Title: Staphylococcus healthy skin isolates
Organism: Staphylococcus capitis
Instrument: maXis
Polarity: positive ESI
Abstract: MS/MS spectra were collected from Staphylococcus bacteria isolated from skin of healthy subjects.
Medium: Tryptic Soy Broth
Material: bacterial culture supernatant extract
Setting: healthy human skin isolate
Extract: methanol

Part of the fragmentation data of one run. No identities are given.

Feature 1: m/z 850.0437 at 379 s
808.006 = 100
850.051 = 72
675.997 = 27
808.988 = 18
563.975 = 16
543.966 = 13
299.935 = 12
809.044 = 11
675.951 = 10
246.941 = 9

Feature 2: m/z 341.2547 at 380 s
341.259 = 100
285.197 = 16
311.208 = 5
269.163 = 5
285.168 = 4
230.135 = 3
286.199 = 3
229.137 = 3
256.143 = 3
301.135 = 3

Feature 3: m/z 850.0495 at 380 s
807.989 = 100
850.056 = 32
236.960 = 20
675.987 = 19
655.937 = 17
655.987 = 16
543.966 = 10
808.946 = 10
245.938 = 10
810.016 = 9

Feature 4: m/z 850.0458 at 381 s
807.995 = 100
850.046 = 46
675.997 = 30
808.982 = 22
431.919 = 11
809.991 = 10
431.955 = 9
655.971 = 9
119.880 = 8
341.220 = 8

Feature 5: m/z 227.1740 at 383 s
182.153 = 100
141.103 = 44
97.101 = 27
211.085 = 21

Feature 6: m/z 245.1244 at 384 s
229.151 = 100
203.079 = 25

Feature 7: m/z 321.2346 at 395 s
321.239 = 100
264.205 = 13
211.155 = 10
173.133 = 8

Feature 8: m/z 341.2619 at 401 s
341.264 = 100
187.091 = 10
142.951 = 9
301.135 = 9
197.048 = 7
233.129 = 7
207.003 = 6
163.075 = 6
311.209 = 6
253.106 = 5

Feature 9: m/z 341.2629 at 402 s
341.262 = 100
326.022 = 11
339.166 = 10
199.030 = 10
103.085 = 9
319.048 = 8
311.220 = 8
142.944 = 7
187.112 = 6
328.145 = 6

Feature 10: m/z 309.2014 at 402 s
309.202 = 100
211.149 = 9
251.240 = 7
177.053 = 6
254.896 = 4
305.244 = 3

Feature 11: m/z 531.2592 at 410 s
531.260 = 100
487.300 = 66
375.160 = 54
263.048 = 44
319.103 = 28
431.234 = 16
227.056 = 13
245.109 = 13
488.232 = 13
488.285 = 12

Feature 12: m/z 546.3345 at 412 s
487.296 = 100
375.169 = 66
319.109 = 53
263.047 = 42
431.239 = 38
488.303 = 37
376.179 = 35
432.239 = 14
320.121 = 8
264.052 = 6
